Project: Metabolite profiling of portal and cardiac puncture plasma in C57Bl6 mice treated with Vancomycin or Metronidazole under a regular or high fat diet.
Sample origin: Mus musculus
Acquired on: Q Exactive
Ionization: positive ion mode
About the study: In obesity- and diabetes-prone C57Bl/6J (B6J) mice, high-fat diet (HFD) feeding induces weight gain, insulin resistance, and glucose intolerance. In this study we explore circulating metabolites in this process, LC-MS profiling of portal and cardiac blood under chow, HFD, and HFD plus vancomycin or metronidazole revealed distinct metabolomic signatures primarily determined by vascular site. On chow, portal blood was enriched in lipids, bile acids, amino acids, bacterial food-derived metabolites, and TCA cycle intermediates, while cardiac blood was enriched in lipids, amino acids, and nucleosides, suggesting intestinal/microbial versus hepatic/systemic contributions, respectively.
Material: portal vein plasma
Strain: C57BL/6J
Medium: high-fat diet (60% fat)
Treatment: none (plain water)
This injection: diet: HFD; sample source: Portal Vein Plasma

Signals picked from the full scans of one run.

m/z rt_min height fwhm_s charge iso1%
264.194 6.49 2.9e5 2 - -
366.099 6.49 1.7e5 2 - -
391.281 6.50 2.3e5 8 - -
171.148 6.51 6.9e5 17 - -
254.196 6.51 2.1e5 4 - -
132.101 6.51 1.9e5 2 - -
214.655 6.51 1.9e5 1 - -
218.047 6.51 1.8e5 4 - -
106.823 6.52 3.7e5 6 - -
427.323 6.52 9.3e5 5 - -
128.106 6.52 4.7e5 5 1 14
167.153 6.52 2.3e5 16 - -
428.333 6.52 1.9e5 4 - -
449.281 6.53 1.9e6 5 1 21
272.206 6.53 8.5e5 5 1 15
394.182 6.53 8.3e5 5 - -
100.111 6.53 7.2e5 4 - -
214.154 6.53 5.9e5 5 - -
90.976 6.53 5.2e5 8 - -
430.308 6.53 4.4e5 6 - -
396.179 6.53 2.9e5 5 1 22
87.055 6.53 1.8e5 4 - -
196.153 6.53 1.6e5 3 - -
102.127 6.53 1.6e6 8 - -
156.101 6.53 4.8e5 5 1 7
83.060 6.53 4.3e5 12 - -
146.153 6.53 4.0e5 3 - -
173.077 6.53 3.0e5 5 - -
101.070 6.53 8.0e5 17 - -
399.305 6.54 9.8e5 3 1 22
204.057 6.55 1.7e5 3 - -
204.040 6.55 1.9e5 5 - -
201.068 6.56 2.0e5 3 - -
158.153 6.56 3.8e5 3 - -
473.207 6.56 2.0e5 3 - -
520.330 6.57 6.4e5 3 - -
200.073 6.57 5.5e5 3 - -
160.132 6.57 6.2e5 3 1 10
115.069 6.57 2.8e6 1 1 2
790.566 6.57 2.0e6 3 1 52
289.044 6.57 2.5e5 3 - -
115.069 6.58 2.7e6 2 1 2
86.071 6.58 3.4e5 3 - -
456.402 6.58 2.6e5 2 1 31
790.603 6.58 7.8e5 3 1 54
115.062 6.58 6.4e5 3 1 9
155.081 6.58 2.9e5 3 - -
249.105 6.59 9.8e5 3 1 11
354.182 6.59 4.4e5 3 1 20
454.386 6.59 3.4e5 3 1 35
604.350 6.59 5.6e5 5 1 36
766.603 6.59 2.7e5 3 1 67
340.282 6.59 1.8e5 2 2 31
766.567 6.60 2.1e6 3 1 50
173.070 6.60 5.6e5 3 1 13
415.300 6.60 4.2e5 3 1 24
86.948 6.62 5.9e5 1 - -
89.616 6.62 2.6e5 2 - -
89.615 6.62 1.9e5 2 - -
87.060 6.62 1.7e5 1 - -
448.339 6.63 2.2e5 4 1 37
794.597 6.63 2.1e6 6 1 50
796.576 6.65 3.0e6 4 1 45
87.060 6.65 1.7e6 2 1 2
796.612 6.65 8.4e5 4 - -
794.560 6.65 3.3e5 4 1 49
146.059 6.65 2.2e5 3 - -
249.059 6.65 1.8e5 3 - -
792.581 6.65 1.3e6 3 1 50
159.091 6.65 4.9e5 3 - -
87.173 6.65 4.7e5 1 - -
227.077 6.65 2.1e5 2 - -
792.545 6.65 3.3e5 3 1 72
146.091 6.65 2.0e5 3 - -
87.060 6.66 2.3e6 3 - -
428.371 6.66 1.3e6 3 1 32
195.638 6.66 4.3e5 3 - -
797.616 6.66 3.7e5 4 1 27
783.489 6.66 3.6e5 3 - -
195.889 6.66 1.7e5 3 - -
234.068 6.67 2.8e5 2 - -
87.396 6.67 1.8e6 1 - -
87.508 6.67 8.3e5 1 - -
768.546 6.68 6.5e5 2 1 46
798.588 6.68 6.0e5 5 1 66
778.530 6.68 3.7e5 3 1 51
196.141 6.68 1.7e5 2 - -
87.172 6.68 7.3e5 1 - -
742.570 6.68 5.8e5 3 1 43
237.085 6.68 1.9e5 2 - -
87.174 6.69 1.8e6 3 - -
87.619 6.69 4.9e5 2 - -
301.119 6.69 1.9e5 3 - -
117.065 6.69 3.5e5 3 - -
87.508 6.70 2.7e6 3 - -
87.172 6.70 1.0e6 2 - -
196.646 6.70 6.1e5 3 - -
787.534 6.70 2.9e5 2 - -
196.897 6.70 2.3e5 3 - -
380.253 6.70 1.6e5 3 - -
84.282 6.70 8.8e5 1 - -
754.532 6.70 4.1e5 4 1 50
429.315 6.71 2.9e6 3 1 26
770.561 6.71 7.1e5 5 1 55
84.393 6.71 5.4e5 1 - -
87.619 6.71 4.9e5 3 - -
209.091 6.71 4.8e5 3 - -
87.622 6.71 5.1e5 3 - -
87.733 6.71 2.1e5 2 - -
184.072 6.73 1.3e6 13 - -
771.600 6.73 2.0e5 2 - -
87.733 6.73 1.8e5 1 - -
178.133 6.73 1.6e5 3 - -
84.507 6.73 1.7e6 2 - -
84.059 6.74 2.2e5 5 - -
189.639 6.75 7.8e5 5 - -
424.339 6.75 7.7e5 4 1 30
84.505 6.75 6.7e5 4 - -
189.889 6.75 3.0e5 5 - -
759.677 6.75 2.0e5 2 - -
270.216 6.75 1.8e5 2 - -
124.999 6.75 1.6e5 2 - -
775.631 6.75 1.7e5 4 - -
425.284 6.76 1.8e5 3 - -
74.096 6.77 2.7e6 2 - -
84.507 6.77 2.2e6 4 - -
744.547 6.77 1.8e6 3 1 52
84.619 6.77 1.0e6 5 - -
759.493 6.77 9.2e5 5 1 47
84.617 6.77 5.5e5 5 - -
759.473 6.77 3.2e5 5 1 66
769.550 6.77 2.5e5 6 - -
640.092 6.77 1.8e5 6 - -
190.142 6.77 1.7e5 2 - -
746.562 6.77 1.5e6 4 1 40
771.061 6.77 1.8e5 3 - -
81.616 6.77 6.3e5 1 - -
744.584 6.78 2.0e6 3 1 45
781.045 6.78 2.6e5 4 - -
160.019 6.78 1.8e5 5 - -
718.568 6.78 6.4e5 3 1 54
774.557 6.78 4.3e5 3 - -
774.629 6.78 3.4e5 2 - -
770.053 6.78 3.0e5 3 - -
776.607 6.78 2.9e5 4 1 54
755.533 6.78 1.7e5 3 - -
730.532 6.79 2.5e6 3 1 47
81.616 6.79 1.6e6 2 - -
398.323 6.79 1.3e6 3 1 26
748.576 6.79 9.1e5 3 1 54
84.731 6.79 3.0e5 3 - -
81.393 6.79 2.4e5 3 - -
84.395 6.79 2.5e6 1 - -
81.728 6.80 6.4e5 2 - -
791.627 6.80 5.6e5 5 1 29
748.609 6.80 5.3e5 4 1 31
564.355 6.80 5.0e5 3 - -
81.727 6.80 4.3e5 2 - -
369.283 6.80 1.9e5 2 - -
120.080 6.80 1.5e6 1 - -
126.021 6.80 3.1e5 2 - -
202.052 6.80 3.0e5 1 - -
427.300 6.80 2.4e5 12 1 32
768.580 6.80 2.3e5 3 1 51
768.543 6.80 2.2e5 4 - -
246.077 6.80 1.6e5 10 - -
158.091 6.81 2.6e6 4 1 7
81.615 6.81 1.1e6 3 - -
720.547 6.81 7.8e5 3 1 44
309.178 6.81 3.2e5 7 - -
775.559 6.81 2.0e5 3 - -
704.516 6.81 2.1e5 3 - -
720.583 6.81 2.0e6 4 1 46
301.282 6.81 4.6e5 2 1 15
371.324 6.81 3.3e5 3 1 31
706.532 6.82 2.3e6 3 1 40
102.127 6.82 1.8e6 3 - -
648.375 6.82 1.0e6 4 1 36
88.075 6.82 2.9e5 4 - -
393.306 6.82 2.4e5 3 - -
653.330 6.82 2.3e5 3 1 33
128.130 6.82 1.8e6 1 - -
347.140 6.82 5.9e5 3 1 21
193.096 6.82 5.1e5 3 1 12
213.062 6.82 3.4e5 4 - -
252.180 6.82 2.2e5 4 - -
394.292 6.82 2.0e5 4 - -
191.080 6.83 5.2e5 3 - -
118.064 6.83 2.6e5 11 - -
369.121 6.83 2.3e5 2 1 31
728.514 6.83 1.9e5 3 1 41
396.308 6.83 4.1e5 3 1 24
272.206 6.84 4.3e5 3 - -
190.085 6.84 2.1e5 3 - -
250.178 6.84 1.9e5 4 - -
149.059 6.84 6.4e5 3 1 12
144.981 6.84 4.2e5 8 - -
146.979 6.84 2.9e5 4 - -
210.049 6.85 1.7e6 3 1 11
221.091 6.85 7.3e5 4 1 13
131.048 6.85 3.9e5 4 - -
776.571 6.85 3.0e5 4 - -
172.123 6.86 2.1e5 4 - -
188.067 6.86 1.7e5 3 - -
218.099 6.87 1.1e6 3 1 8
127.124 6.87 9.8e5 4 - -
130.158 6.87 5.0e5 5 1 11
157.109 6.87 2.2e5 3 - -
370.292 6.87 1.1e6 3 1 23
372.308 6.87 1.1e6 3 1 25
88.112 6.88 4.5e5 4 - -
114.065 6.88 2.5e5 10 - -
171.184 6.89 5.4e5 36 1 13
123.091 6.89 2.3e5 7 - -
116.143 6.89 2.1e5 3 - -
204.044 6.89 2.0e5 4 - -
143.153 6.90 4.5e5 7 1 8
80.024 6.90 2.2e5 12 - -
102.127 6.91 2.7e6 7 - -
101.070 6.91 8.9e5 8 - -
130.097 6.91 5.3e5 3 1 7
145.169 6.91 2.8e5 31 - -
72.080 6.91 1.9e5 4 - -
139.122 6.92 3.0e5 26 - -
286.221 6.92 4.5e5 3 1 16
128.081 6.93 1.0e6 3 1 6
83.060 6.93 3.6e5 8 1 4
124.086 6.93 3.4e5 10 - -
146.164 6.93 3.1e5 6 - -
151.096 6.93 3.1e5 34 - -
173.200 6.93 3.1e5 10 - -
368.276 6.93 2.3e5 3 1 21
258.190 6.93 1.7e5 3 - -
158.153 6.93 4.4e5 3 - -
239.147 6.93 2.2e5 13 - -
116.106 6.93 1.7e5 7 - -
72.080 6.94 7.7e5 1 - -
155.009 6.94 5.0e5 3 - -
100.111 6.94 2.0e5 10 - -
102.127 6.95 2.5e6 2 1 8
130.108 6.95 2.8e5 10 - -
140.999 6.95 2.8e5 35 - -
276.124 6.95 2.6e5 4 - -
347.296 6.96 3.0e5 3 1 23
226.043 6.96 8.3e5 4 - -
391.281 6.96 2.3e5 12 - -
160.021 6.96 1.8e5 5 - -
72.080 6.97 2.9e6 2 1 9
362.017 6.97 2.0e5 3 - -
123.043 6.97 1.8e5 4 - -
172.145 6.97 3.0e6 3 1 8
165.054 6.97 1.8e6 3 1 11
136.075 6.97 1.3e6 3 1 13
194.127 6.97 5.4e5 4 - -
154.122 6.97 4.0e5 3 - -
150.127 6.98 1.7e6 4 - -
198.184 6.98 4.5e5 36 - -
608.381 6.98 4.6e5 4 1 32
209.104 6.98 2.8e5 4 - -
261.129 6.98 2.4e5 5 - -
100.075 6.98 2.3e5 11 - -
211.140 6.98 1.8e5 2 - -
346.704 6.98 1.7e5 4 - -
697.355 6.99 6.1e5 3 1 26
613.335 6.99 2.7e5 1 - -
234.156 6.99 1.5e6 5 - -
135.101 6.99 2.7e5 35 - -
151.130 6.99 2.4e5 3 - -
355.217 6.99 3.9e5 4 - -
187.021 6.99 2.0e5 19 - -
102.127 7.00 2.4e6 2 - -
126.054 7.00 1.9e5 25 - -
692.400 7.00 8.9e5 4 1 40
274.095 7.00 1.7e5 5 - -
235.159 7.00 1.7e5 2 - -
195.122 7.01 6.2e5 33 - -
185.164 7.01 6.1e5 4 1 12
229.201 7.01 1.9e5 4 - -
167.153 7.02 4.3e5 37 - -
217.103 7.02 3.4e5 11 - -
158.963 7.02 2.7e5 11 - -
344.277 7.02 2.0e5 3 - -
109.075 7.02 1.7e5 4 - -
87.055 7.02 2.2e5 4 - -
226.950 7.03 5.8e5 10 - -
173.077 7.03 4.4e5 5 1 8
196.153 7.03 1.7e5 20 - -
102.127 7.04 2.8e6 17 - -
173.200 7.04 3.1e5 22 - -
240.179 7.04 1.8e5 5 1 8
160.107 7.05 8.0e5 3 - -
116.081 7.05 8.4e5 2 - -
90.091 7.05 4.1e5 4 1 6
204.044 7.05 1.7e5 3 - -
176.065 7.06 1.5e6 1 - -
192.158 7.07 6.3e5 4 1 14
146.979 7.07 1.7e5 6 - -
116.081 7.08 5.0e5 1 - -
780.544 7.08 2.0e5 4 1 48
100.111 7.08 1.7e5 19 - -
329.139 7.09 4.9e5 3 1 15
237.085 7.09 4.6e5 4 1 21
312.038 7.09 3.1e5 5 - -
173.127 7.09 2.7e5 3 1 16
482.215 7.09 2.1e5 3 1 18
244.051 7.10 2.1e5 4 - -
116.143 7.10 1.9e5 4 - -
397.127 7.10 2.1e5 4 - -
442.349 7.10 1.6e5 4 1 24
118.097 7.12 3.2e5 4 - -
797.645 7.13 3.1e5 4 1 54
75.099 7.14 1.1e6 3 - -
87.292 7.14 1.8e5 2 - -
214.084 7.15 2.0e5 3 - -
148.042 7.15 1.9e6 5 1 6
133.031 7.15 1.2e6 1 - -
652.406 7.15 2.9e5 4 1 37
170.023 7.15 1.9e5 5 - -
783.630 7.16 1.4e6 4 1 50
799.661 7.17 1.5e6 6 - -
166.052 7.17 7.9e5 2 1 6
130.085 7.17 6.4e5 4 1 10
189.086 7.17 5.5e5 4 1 9
87.291 7.17 1.8e5 2 - -
377.230 7.17 8.1e5 4 2 44
194.021 7.17 4.6e5 4 1 3
87.292 7.17 2.4e5 3 - -
133.031 7.17 1.8e6 2 1 6
736.426 7.17 5.4e5 4 1 45
368.717 7.17 2.0e5 5 2 52
75.099 7.18 7.6e5 6 - -
166.052 7.18 7.5e5 2 - -
771.630 7.18 5.1e5 4 1 47
104.052 7.18 5.0e5 3 1 6
302.194 7.18 2.8e5 4 1 18
755.598 7.18 2.3e5 4 1 61
344.226 7.18 1.9e5 4 1 17
757.614 7.18 2.0e6 4 - -
133.104 7.20 2.6e6 1 - -
758.617 7.20 9.7e5 5 - -
81.016 7.20 3.6e5 11 - -
779.596 7.20 2.5e5 4 - -
188.034 7.20 1.7e5 5 - -
171.148 7.21 2.6e6 4 - -
316.245 7.21 1.7e5 3 1 24
782.615 7.21 1.9e5 8 - -
773.645 7.22 9.8e5 5 1 50
192.158 7.22 2.5e5 4 - -
727.562 7.22 6.1e5 9 - -
745.615 7.22 5.2e5 4 - -
743.599 7.22 1.7e5 4 1 44
397.127 7.22 1.7e5 3 - -
176.065 7.22 2.9e6 3 1 7
329.139 7.22 3.5e5 3 1 18
482.215 7.22 1.7e5 2 1 28
87.099 7.23 6.3e5 3 - -
274.108 7.23 1.9e5 3 1 21
729.584 7.23 2.9e6 5 1 49
781.612 7.23 3.8e5 8 - -
312.038 7.23 2.7e5 4 - -
746.620 7.23 2.3e5 4 1 38
244.051 7.23 1.7e5 4 - -
728.571 7.24 2.8e5 5 - -
314.230 7.24 1.6e5 4 1 23
751.564 7.25 4.1e5 4 1 45
81.287 7.25 1.7e5 4 - -
364.103 7.25 2.3e5 6 1 18
165.112 7.25 1.7e5 22 - -
123.091 7.26 7.0e5 2 - -
753.580 7.26 6.3e5 4 1 54
78.171 7.26 3.6e5 1 - -
171.148 7.27 1.9e6 6 - -
123.091 7.27 9.2e5 3 1 8
717.583 7.27 7.0e5 5 1 44
78.283 7.28 3.3e5 1 - -
116.106 7.28 4.3e5 1 - -
114.091 7.29 3.8e5 11 - -
236.163 7.29 2.2e5 4 - -
741.522 7.30 2.3e5 4 1 51
443.294 7.30 2.1e5 3 1 29
78.173 7.30 1.7e6 3 - -
78.171 7.30 1.2e6 3 - -
184.072 7.30 1.1e6 6 1 7
78.284 7.30 7.3e5 3 - -
78.283 7.30 5.1e5 4 - -
343.283 7.31 2.8e5 5 2 43
118.064 7.31 1.9e5 22 - -
726.052 7.32 3.6e5 4 - -
77.949 7.32 2.7e5 3 - -
77.948 7.32 1.8e5 2 - -
719.564 7.32 4.0e5 3 1 51
780.451 7.32 2.5e5 3 1 43
116.106 7.33 2.1e6 4 1 6
399.243 7.33 1.1e6 3 2 40
357.233 7.33 2.2e5 4 - -
390.730 7.33 1.7e5 2 2 33
145.169 7.34 1.8e5 4 - -
675.537 7.36 8.9e5 4 1 37
401.721 7.36 2.8e5 2 2 38
80.615 7.36 1.8e5 4 - -
